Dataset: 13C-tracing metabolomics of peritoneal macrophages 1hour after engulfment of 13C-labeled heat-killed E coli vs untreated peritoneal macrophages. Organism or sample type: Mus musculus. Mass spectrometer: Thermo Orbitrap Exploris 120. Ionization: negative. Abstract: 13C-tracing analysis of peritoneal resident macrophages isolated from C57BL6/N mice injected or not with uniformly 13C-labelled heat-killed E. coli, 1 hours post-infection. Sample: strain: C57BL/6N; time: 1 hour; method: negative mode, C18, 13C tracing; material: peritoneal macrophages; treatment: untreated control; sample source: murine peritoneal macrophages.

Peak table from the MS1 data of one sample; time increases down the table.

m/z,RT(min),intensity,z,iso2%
347.208,1.92,2.5e5,-,-
217.854,1.92,2.5e5,-,-
287.186,1.92,7.6e5,1,-
405.213,1.92,6.3e5,-,-
283.155,1.92,6.2e5,-,-
301.202,1.92,5.1e5,-,-
413.182,1.92,4.3e5,-,-
396.146,1.92,2.5e5,-,-
358.195,1.92,2.2e5,-,-
529.266,1.92,1.9e5,-,-
545.261,1.92,1.8e5,-,-
111.045,1.92,1.8e5,-,-
209.118,1.92,1.4e5,-,-
554.347,1.93,7.1e5,-,-
409.099,1.93,6.3e5,-,-
473.239,1.93,6.0e5,-,-
695.350,1.93,5.6e5,1,-
399.202,1.93,5.5e5,-,-
719.441,1.93,5.3e5,1,-
279.124,1.93,3.9e5,-,-
69.261,1.93,3.2e5,-,-
77.792,1.93,2.7e5,-,-
139.076,1.93,2.6e5,-,-
455.192,1.93,2.1e5,-,-
78.043,1.93,2.0e5,-,-
79.957,1.93,2.0e5,-,-
505.266,1.93,1.2e5,-,-
234.820,1.93,5.6e5,-,-
150.002,1.93,4.5e5,-,-
132.900,1.93,3.6e5,-,-
427.197,1.93,3.6e5,-,-
287.223,1.93,3.5e5,-,-
323.150,1.93,2.6e5,-,-
469.208,1.93,2.1e5,-,-
183.009,1.93,2.0e5,-,-
238.102,1.93,1.5e5,-,-
160.038,1.93,1.4e5,-,-
197.028,1.93,1.4e5,-,-
284.268,1.93,1.3e5,-,-
332.174,1.94,7.5e5,2,-
305.216,1.94,4.6e5,-,-
487.219,1.94,2.8e5,-,-
417.249,1.94,2.6e5,-,-
559.276,1.94,2.1e5,-,-
432.232,1.94,1.9e5,-,-
112.052,1.94,1.6e5,-,-
391.234,1.94,1.3e5,-,-
384.174,1.94,1.1e5,-,-
223.118,1.94,5.1e5,-,-
329.233,1.94,4.7e5,-,-
369.192,1.94,3.7e5,-,-
81.296,1.94,3.0e5,-,-
555.350,1.94,1.9e5,-,-
540.331,1.94,1.9e5,-,-
83.025,1.94,1.7e5,-,-
208.109,1.94,1.5e5,-,-
346.158,1.94,1.2e5,-,-
255.160,1.95,8.0e5,-,-
197.118,1.95,5.3e5,-,-
211.036,1.95,4.5e5,-,-
473.276,1.95,3.8e5,-,-
341.179,1.95,2.8e5,-,-
179.108,1.95,2.3e5,-,-
137.892,1.95,2.1e5,-,-
349.187,1.95,1.7e5,-,-
197.082,1.95,2.2e5,-,-
531.317,1.95,1.3e5,-,-
81.296,1.96,9.4e5,-,-
323.190,1.96,7.4e5,-,-
709.367,1.96,5.6e5,-,-
423.115,1.96,5.1e5,-,-
461.239,1.96,3.2e5,-,-
411.239,1.96,1.8e5,-,-
312.823,1.96,1.7e5,-,-
81.547,1.96,1.7e5,-,-
764.544,1.96,1.6e5,-,-
277.145,1.96,8.6e5,-,-
480.310,1.96,8.0e5,-,-
733.457,1.96,6.2e5,1,-
366.222,1.96,5.8e5,-,-
413.218,1.96,4.5e5,-,-
345.228,1.96,4.4e5,-,-
152.035,1.96,2.3e5,-,-
272.195,1.96,2.0e5,-,-
100.934,1.96,1.8e5,-,-
485.203,1.96,1.7e5,-,-
543.445,1.96,5.9e5,1,-
485.278,1.96,5.4e5,-,-
165.056,1.96,4.4e5,-,-
375.257,1.96,4.2e5,-,-
573.329,1.96,3.4e5,-,-
411.203,1.96,2.9e5,-,-
519.355,1.96,2.8e5,-,-
193.062,1.96,2.5e5,-,-
177.092,1.96,2.5e5,-,-
307.155,1.96,2.4e5,-,-
303.200,1.96,2.2e5,-,-
309.171,1.96,2.2e5,-,-
258.179,1.96,1.8e5,-,-
367.176,1.96,1.6e5,-,-
